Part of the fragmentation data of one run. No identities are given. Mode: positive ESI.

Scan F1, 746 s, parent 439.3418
Peak m/z;RA
251.094;15
253.299;20
271.281;16
328.238;12
333.363;14
347.384;16
357.280;92
380.829;18
381.435;49
383.328;19
384.309;30
403.401;13
421.493;100
422.330;47

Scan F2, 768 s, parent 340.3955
Peak m/z;RA
84.055;21
85.119;26
191.186;15
210.010;14
257.272;43
258.196;24
281.212;66
282.258;23
283.160;16
298.236;14
304.234;15
305.354;37
322.340;100
323.338;20

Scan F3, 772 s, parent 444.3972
Peak m/z;RA
252.139;23
256.292;14
296.145;11
305.077;13
330.282;13
357.423;13
375.150;11
384.653;15
385.435;17
386.358;18
399.470;13
418.726;13
426.463;39
427.416;100

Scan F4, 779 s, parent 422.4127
Peak m/z;RA
269.059;27
282.043;21
293.283;21
307.997;21
338.282;79
340.650;29
342.114;35
363.275;47
364.383;100
376.321;21
386.367;55
403.842;93
405.449;36
416.188;34

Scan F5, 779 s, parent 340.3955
Peak m/z;RA
96.984;17
154.006;10
171.171;13
177.142;12
181.087;21
208.062;16
227.137;10
253.180;16
281.178;35
282.321;15
296.107;15
305.319;15
322.396;100
323.294;36

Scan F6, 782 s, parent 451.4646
Peak m/z;RA
196.223;16
223.203;18
235.221;17
283.345;22
310.942;28
352.395;20
365.365;46
375.086;22
383.163;52
393.388;100
413.014;26
433.315;83
434.377;45
435.502;18

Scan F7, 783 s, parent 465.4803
Peak m/z;RA
168.138;17
174.077;15
237.112;15
307.281;20
353.197;24
364.369;15
383.232;46
397.225;17
405.310;40
407.423;20
408.086;21
429.468;29
447.427;100
456.035;14

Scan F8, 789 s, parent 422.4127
Peak m/z;RA
151.171;21
248.199;34
264.024;19
297.917;53
313.385;32
335.139;42
362.347;58
363.217;35
364.375;100
374.207;21
386.268;28
387.343;32
404.375;88
405.377;93

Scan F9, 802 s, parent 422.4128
Peak m/z;RA
146.025;9
223.054;7
267.299;12
307.091;9
327.317;8
347.211;11
351.053;8
354.309;9
362.985;19
365.387;10
395.272;8
404.433;40
405.441;100
406.895;9

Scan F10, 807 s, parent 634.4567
Peak m/z;RA
93.088;7
121.067;19
133.087;100
147.082;11
163.114;12
165.093;20
177.114;22
184.075;13
185.176;7
209.120;12
247.208;37
291.233;71
539.502;7
558.309;7

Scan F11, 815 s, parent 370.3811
Peak m/z;RA
122.891;70
130.837;65
168.930;57
171.159;64
227.129;100
264.106;60
283.148;68
328.082;74
339.779;63
355.286;60
356.353;64

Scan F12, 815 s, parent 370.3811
Peak m/z;RA
203.221;5
212.250;4
227.164;90
246.248;4
258.271;4
269.933;5
288.358;10
310.378;10
311.337;23
313.106;4
328.190;11
342.264;8
352.322;100
353.291;60

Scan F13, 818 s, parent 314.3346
Peak m/z;RA
81.022;15
110.119;13
125.100;18
138.160;8
147.097;9
164.091;22
182.095;14
187.097;12
240.275;15
243.255;12
257.287;21
295.264;9
296.272;100
297.288;29

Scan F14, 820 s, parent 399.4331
Peak m/z;RA
111.034;4
129.038;5
199.214;23
251.249;9
255.244;25
273.282;16
299.207;100
311.334;5
325.374;21
333.333;8
363.445;8
364.317;12
381.426;17
382.413;16

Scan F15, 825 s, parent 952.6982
Peak m/z;RA
227.137;74
255.160;100
487.396;3
515.371;4
867.438;2
935.436;12

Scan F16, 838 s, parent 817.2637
Peak m/z;RA
184.168;13
283.302;11
415.287;13
433.255;42
486.485;7
505.290;17
632.729;20
653.682;8
749.559;9
757.653;27
773.641;9
798.855;12
799.618;100
800.434;19

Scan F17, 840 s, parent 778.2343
Peak m/z;RA
184.096;71
281.125;46
356.689;41
429.311;34
431.308;47
504.544;60
666.697;38
698.637;45
719.277;52
720.484;39
743.073;100
759.653;40
760.589;94
761.709;39

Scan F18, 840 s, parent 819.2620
Peak m/z;RA
184.063;17
433.290;27
434.350;12
459.159;31
481.280;45
506.262;20
551.620;19
634.755;14
732.280;12
784.701;30
785.715;13
800.625;100
801.614;56
802.754;11

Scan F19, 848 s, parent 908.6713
Peak m/z;RA
227.125;69
255.250;100
487.452;4
515.435;6
531.406;2
890.454;4
891.617;10

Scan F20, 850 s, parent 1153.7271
Peak m/z;RA
485.319;54
679.691;25
791.441;39
954.197;18
1005.143;29
1033.836;33
1071.461;35
1076.870;27
1079.441;21
1093.613;66
1095.866;39
1121.789;33
1125.848;19
1135.839;100

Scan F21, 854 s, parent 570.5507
Peak m/z;RA
121.094;7
123.033;7
137.137;6
149.154;8
153.130;4
158.140;7
225.156;36
254.304;15
272.300;100
371.207;6
496.590;8
514.693;4
552.442;9
553.406;10

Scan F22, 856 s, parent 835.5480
Peak m/z;RA
120.967;8
168.028;24
266.005;100
272.298;3
570.551;28
592.532;6

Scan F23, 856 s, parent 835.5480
Peak m/z;RA
265.959;100
546.139;2
569.750;4
570.559;45
571.181;2
592.591;7
690.544;18
737.604;12
738.640;3
748.636;2

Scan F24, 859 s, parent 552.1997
Peak m/z;RA
239.173;31
341.132;13
371.089;84
436.139;17
445.207;31
492.340;28
494.328;15
495.303;14
496.278;42
507.357;12
517.702;13
533.560;38
534.412;53
535.510;100

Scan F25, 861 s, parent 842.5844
Peak m/z;RA
459.302;72
463.165;49
485.219;38
487.199;100
505.150;94
511.201;21
657.662;16
697.553;22
729.489;14
783.604;36
784.489;18
787.358;17
825.010;31
825.653;76

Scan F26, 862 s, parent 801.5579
Peak m/z;RA
184.050;5
203.139;6
219.153;100
560.274;3
617.556;3
618.448;4
727.699;4
739.935;4
741.485;27
742.523;31
757.399;2
783.039;10
783.824;16
784.668;13

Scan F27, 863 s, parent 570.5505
Peak m/z;RA
123.121;8
135.155;6
137.143;5
149.149;7
151.163;3
158.151;6
207.151;5
225.183;49
254.260;17
272.310;100
328.357;12
514.584;4
552.496;4
553.445;7

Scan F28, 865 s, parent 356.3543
Peak m/z;RA
88.116;100
153.190;24
165.031;26
181.938;59
189.123;7
191.203;29
201.238;11
230.245;92
237.019;40
263.295;47
285.352;48
294.257;9
296.258;47
325.175;41

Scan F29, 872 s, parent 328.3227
Peak m/z;RA
117.074;3
136.888;1
164.873;1
168.900;1
178.008;1
233.730;1
268.190;1
286.220;2
286.313;2
287.162;1
304.232;1
310.181;1
310.311;1
328.327;100

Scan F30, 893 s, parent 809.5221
Peak m/z;RA
227.182;11
228.213;3
255.263;5
311.308;19
312.287;9
327.110;3
614.455;2
623.888;20
624.628;100
636.975;3
750.540;5
751.497;3
791.691;10
792.631;7

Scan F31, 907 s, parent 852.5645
Peak m/z;RA
125.000;7
151.002;4
184.074;100
224.775;4
286.992;69
305.006;4
307.147;4
324.356;4
389.068;4
549.883;4
594.370;4
682.627;4
745.569;4
765.448;7

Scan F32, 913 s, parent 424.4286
Peak m/z;RA
161.140;18
225.199;34
301.157;72
312.373;23
330.363;13
349.412;14
364.350;25
365.367;21
366.380;46
374.435;12
388.715;17
406.465;66
407.398;100
409.854;35

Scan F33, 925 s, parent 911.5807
Peak m/z;RA
268.950;26
467.290;24
627.811;31
629.619;20
649.441;67
650.548;27
651.591;100
791.675;38
826.644;80
837.607;26
853.412;39
881.488;19
882.107;19
893.461;25

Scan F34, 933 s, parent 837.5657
Peak m/z;RA
433.904;4
481.501;3
650.647;8
651.662;10
652.694;100
701.458;3
739.680;7
749.688;4
760.884;3
765.216;4
777.712;10
802.576;4
805.678;4
819.399;12

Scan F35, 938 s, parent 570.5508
Peak m/z;RA
121.092;6
123.114;6
135.025;12
137.064;7
149.093;5
151.073;4
158.136;6
207.194;7
225.116;40
254.244;16
272.237;100
328.323;17
496.544;15
553.326;7

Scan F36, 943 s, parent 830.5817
Peak m/z;RA
437.367;16
475.150;11
524.744;12
570.510;45
571.452;27
733.644;10
743.470;100
744.573;21
745.472;14
749.412;30
756.698;10
811.898;16
812.951;19
813.715;11

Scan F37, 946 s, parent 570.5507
Peak m/z;RA
121.109;13
127.103;2
135.043;21
137.096;14
149.134;16
153.200;3
177.212;3
209.227;3
225.218;100
226.183;2
496.580;29
514.537;4

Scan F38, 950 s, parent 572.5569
Peak m/z;RA
135.037;11
136.167;9
149.075;7
151.141;8
225.176;38
226.171;34
227.248;10
254.225;19
272.262;84
273.261;100
274.273;29
329.294;14
497.608;14
498.515;12

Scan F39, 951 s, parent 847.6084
Peak m/z;RA
221.940;30
283.045;28
284.176;18
459.429;26
462.400;13
509.347;37
564.437;11
587.621;28
746.449;23
785.520;14
787.619;12
788.489;12
789.567;100
829.491;15

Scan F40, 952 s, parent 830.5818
Peak m/z;RA
265.912;18
565.771;8
570.503;64
571.402;11
588.395;12
645.565;14
736.592;10
743.456;100
744.415;30
745.466;12
771.490;29
772.525;10
811.818;20
812.634;38

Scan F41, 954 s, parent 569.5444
Peak m/z;RA
123.084;8
135.096;13
137.136;5
143.156;4
149.093;5
151.134;5
157.156;6
171.196;6
225.150;48
253.225;27
271.221;100
272.250;4
327.303;16
495.457;15

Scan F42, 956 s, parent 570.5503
Peak m/z;RA
121.076;6
123.117;6
135.071;11
149.125;6
207.145;5
225.198;42
226.193;15
254.268;19
255.276;9
272.308;100
273.303;46
329.342;6
496.595;8
497.609;9

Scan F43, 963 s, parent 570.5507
Peak m/z;RA
123.137;5
135.054;13
137.143;7
149.124;6
151.103;3
163.144;4
207.170;3
225.170;46
254.282;26
271.341;4
272.284;100
328.334;12
496.544;15
570.545;5

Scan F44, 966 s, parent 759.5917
Peak m/z;RA
399.466;6
447.279;3
572.566;4
573.469;4
574.540;8
618.527;11
699.905;2
700.657;12
701.477;100
702.197;2
709.469;2
716.466;10
741.664;3
759.594;2

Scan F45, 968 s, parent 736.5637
Peak m/z;RA
184.105;5
185.138;2
340.335;5
341.325;4
570.647;3
595.545;100
677.595;5
678.586;21
718.535;12
719.638;3
736.561;6

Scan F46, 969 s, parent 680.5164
Peak m/z;RA
184.074;100
185.078;28
186.079;13

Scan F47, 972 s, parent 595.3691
Peak m/z;RA
311.165;18
475.445;16
477.187;14
509.556;20
519.045;23
533.326;24
537.342;27
538.885;20
549.460;14
558.624;13
560.534;22
577.567;100
578.507;40
586.608;25

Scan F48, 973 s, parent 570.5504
Peak m/z;RA
121.049;5
135.017;11
137.029;5
149.072;6
151.164;4
158.128;4
207.119;4
225.124;46
254.272;20
271.329;5
272.267;100
328.291;13
496.533;12
514.551;3

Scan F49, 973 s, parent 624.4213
Peak m/z;RA
242.238;6
283.183;4
300.312;5
312.340;9
339.362;14
381.695;5
427.838;5
452.298;4
500.069;6
537.291;100
537.914;8
605.800;17
606.567;15
607.456;8

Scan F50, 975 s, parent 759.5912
Peak m/z;RA
184.040;13
223.180;13
416.339;12
433.249;12
572.647;21
573.687;21
574.727;22
624.670;13
655.570;21
657.743;17
671.410;16
701.358;100
713.380;13
741.646;25

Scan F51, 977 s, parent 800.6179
Peak m/z;RA
146.983;51
184.074;22
459.250;6
460.253;11
461.258;9
470.263;5
513.241;6
570.552;4
595.475;24
616.503;5
617.457;100
712.494;20
713.497;30
741.454;10

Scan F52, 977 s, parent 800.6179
Peak m/z;RA
231.031;3
459.294;4
460.319;7
461.366;6
570.537;5
617.512;12
712.606;11
713.593;14
741.380;100
781.710;2
782.714;2

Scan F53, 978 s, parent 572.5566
Peak m/z;RA
135.062;9
137.049;7
225.155;47
226.165;36
227.224;7
254.265;17
255.254;17
272.267;67
273.233;100
274.261;28
328.295;8
329.243;12
497.523;8
498.553;15

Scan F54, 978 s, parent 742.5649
Peak m/z;RA
183.981;100
461.332;5
478.313;6
535.531;8
564.631;7
570.524;16
593.522;5
618.494;56
641.536;10
683.470;60
684.368;6
707.584;6
724.310;11
725.452;22

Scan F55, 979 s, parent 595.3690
Peak m/z;RA
167.971;21
277.277;20
320.326;27
355.392;27
377.278;31
383.398;51
396.197;18
407.426;21
457.516;70
509.544;95
530.440;49
535.219;87
576.569;44
577.467;100

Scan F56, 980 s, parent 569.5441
Peak m/z;RA
121.164;6
123.103;4
135.009;8
149.105;6
151.184;3
157.145;6
171.159;4
207.136;5
225.158;44
253.214;23
271.210;100
272.326;3
327.382;9
495.554;9

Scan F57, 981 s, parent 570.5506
Peak m/z;RA
123.068;7
135.105;10
137.118;5
149.099;10
158.185;5
225.151;51
226.189;17
254.259;23
255.278;8
272.296;100
328.339;15
329.386;9
496.553;6
497.541;12

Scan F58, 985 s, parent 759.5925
Peak m/z;RA
281.065;27
433.057;73
447.246;67
572.674;36
618.568;27
699.712;27
700.548;100
701.490;75
704.374;30
716.451;54
741.562;47
742.544;25
750.471;18
759.595;42

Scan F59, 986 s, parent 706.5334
Peak m/z;RA
184.075;100
185.078;28
186.079;12

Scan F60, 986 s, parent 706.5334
Peak m/z;RA
184.012;100
185.015;32
186.006;14

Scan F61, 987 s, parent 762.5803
Peak m/z;RA
94.111;6
119.836;6
135.167;6
136.042;6
184.074;100
199.202;7
225.043;6
286.756;6
336.014;7
445.445;6
550.334;10
588.329;7
606.094;6
720.568;10

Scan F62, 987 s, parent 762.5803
Peak m/z;RA
184.127;44
450.415;12
476.444;15
550.538;35
575.498;6
576.860;17
577.690;49
621.522;100
626.063;8
703.630;20
704.633;75
719.082;9
719.707;8
744.753;20

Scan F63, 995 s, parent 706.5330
Peak m/z;RA
184.074;100
185.078;27
186.079;12

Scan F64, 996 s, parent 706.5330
Peak m/z;RA
183.982;100
184.958;31
185.973;15

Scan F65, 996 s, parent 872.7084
Peak m/z;RA
265.159;3
309.143;3
353.312;5
397.273;11
441.254;8
547.320;8
612.526;2
767.623;3
811.588;4
854.748;16
855.672;100

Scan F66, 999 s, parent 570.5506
Peak m/z;RA
120.998;9
123.058;8
135.066;13
149.142;12
163.132;7
207.209;7
225.151;60
254.252;30
272.264;100
283.347;7
328.349;15
496.549;9
552.309;6
553.401;18

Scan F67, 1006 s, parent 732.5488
Peak m/z;RA
183.965;100
184.977;29
185.973;13

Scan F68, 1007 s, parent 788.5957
Peak m/z;RA
105.915;6
116.949;5
184.074;100
185.079;11
210.008;6
276.116;6
300.789;8
309.328;6
315.289;7
397.197;7
453.183;6
553.870;6
592.573;6
660.723;6

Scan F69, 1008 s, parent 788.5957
Peak m/z;RA
184.060;23
577.471;12
589.538;15
601.590;15
603.480;43
610.477;13
647.556;25
665.646;9
728.679;21
729.622;25
730.571;100
745.505;7
770.721;16
771.695;18

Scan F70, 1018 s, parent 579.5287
Peak m/z;RA
121.123;14
135.105;23
137.085;14
151.148;13
239.219;54
240.254;41
247.191;18
248.246;25
265.250;94
266.253;100
267.262;39
322.386;20
504.532;19
505.475;20

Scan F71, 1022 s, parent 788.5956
Peak m/z;RA
93.956;6
119.966;4
173.904;5
175.820;5
184.075;100
321.057;5
367.193;5
422.974;5
507.293;5
509.330;7
558.293;5
565.515;5
584.684;5
645.252;6

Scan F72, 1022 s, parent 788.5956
Peak m/z;RA
184.082;25
368.232;8
450.204;5
602.046;5
603.458;75
610.505;5
647.526;24
706.399;7
727.648;5
730.484;100
745.586;5
770.622;33
771.590;11
776.531;6

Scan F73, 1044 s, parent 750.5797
Peak m/z;RA
184.048;100
392.403;12
429.258;42
437.223;64
495.356;12
565.542;69
567.410;17
577.615;34
609.635;80
674.803;11
691.509;64
692.643;21
707.597;38
732.431;37

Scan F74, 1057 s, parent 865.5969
Peak m/z;RA
284.293;5
397.378;5
565.589;5
577.336;6
604.297;5
678.920;5
680.071;13
680.697;100
707.854;6
752.765;5
780.774;9
847.681;18
848.721;6
865.597;11

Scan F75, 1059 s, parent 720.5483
Peak m/z;RA
184.075;100
185.078;25
186.079;11
720.548;9

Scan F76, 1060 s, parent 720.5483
Peak m/z;RA
184.041;100
185.050;24
186.044;9
596.535;5
702.657;4

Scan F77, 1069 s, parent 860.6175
Peak m/z;RA
207.911;30
518.467;15
536.334;9
603.557;12
653.576;42
674.516;22
675.536;100
693.629;8
762.643;15
772.548;21
773.528;58
778.542;64
801.538;38
802.501;8

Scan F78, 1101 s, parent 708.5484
Peak m/z;RA
184.074;100
185.078;27
186.079;12

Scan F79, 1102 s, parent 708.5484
Peak m/z;RA
184.030;100
184.988;27
185.980;10

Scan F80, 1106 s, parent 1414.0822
Peak m/z;RA
706.576;69
707.587;100
708.569;59
720.550;10
721.610;15
722.585;8
889.635;4
890.645;5
891.619;4
1355.036;5

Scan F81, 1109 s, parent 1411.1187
Peak m/z;RA
703.608;42
704.637;65
705.631;40
706.628;52
707.611;78
708.584;44
720.611;6
721.628;10
722.675;6
887.990;7
889.119;10
889.722;53
890.664;100
891.624;80

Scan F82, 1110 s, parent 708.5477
Peak m/z;RA
184.074;100
185.078;26
186.079;13

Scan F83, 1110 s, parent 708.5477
Peak m/z;RA
184.069;100
185.091;31
186.115;15

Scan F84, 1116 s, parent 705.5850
Peak m/z;RA
184.075;100
185.078;28
186.079;12

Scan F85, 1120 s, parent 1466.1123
Peak m/z;RA
732.544;60
733.576;100
734.565;57
746.569;7
747.562;15
748.591;10
915.554;3
916.617;5
917.646;4
1406.905;6

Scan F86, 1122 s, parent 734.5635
Peak m/z;RA
184.100;100
185.104;31
186.097;12

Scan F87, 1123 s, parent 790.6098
Peak m/z;RA
184.026;74
524.384;9
605.717;14
649.683;14
732.550;100

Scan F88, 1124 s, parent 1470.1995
Peak m/z;RA
731.904;6
732.525;75
733.547;3
738.016;9
738.655;56
746.554;7
914.000;3
915.534;100
916.682;2
921.559;2

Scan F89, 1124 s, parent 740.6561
Peak m/z;RA
184.074;100
185.078;25
186.079;10

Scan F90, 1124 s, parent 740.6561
Peak m/z;RA
184.050;100
185.020;25
186.049;12
599.619;4
722.763;17

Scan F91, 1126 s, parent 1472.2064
Peak m/z;RA
722.623;3
732.519;47
733.521;74
734.515;46
738.650;32
739.651;62
740.595;34
746.525;6
747.652;12
748.556;3
753.597;4
915.511;50
916.575;100
917.565;61

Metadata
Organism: Homo sapiens
MS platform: LTQ Orbitrap Velos
Sample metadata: strain: HEK293T; time: 48 h; treatment: viral protein NSP7 plasmid; material: cells
Title: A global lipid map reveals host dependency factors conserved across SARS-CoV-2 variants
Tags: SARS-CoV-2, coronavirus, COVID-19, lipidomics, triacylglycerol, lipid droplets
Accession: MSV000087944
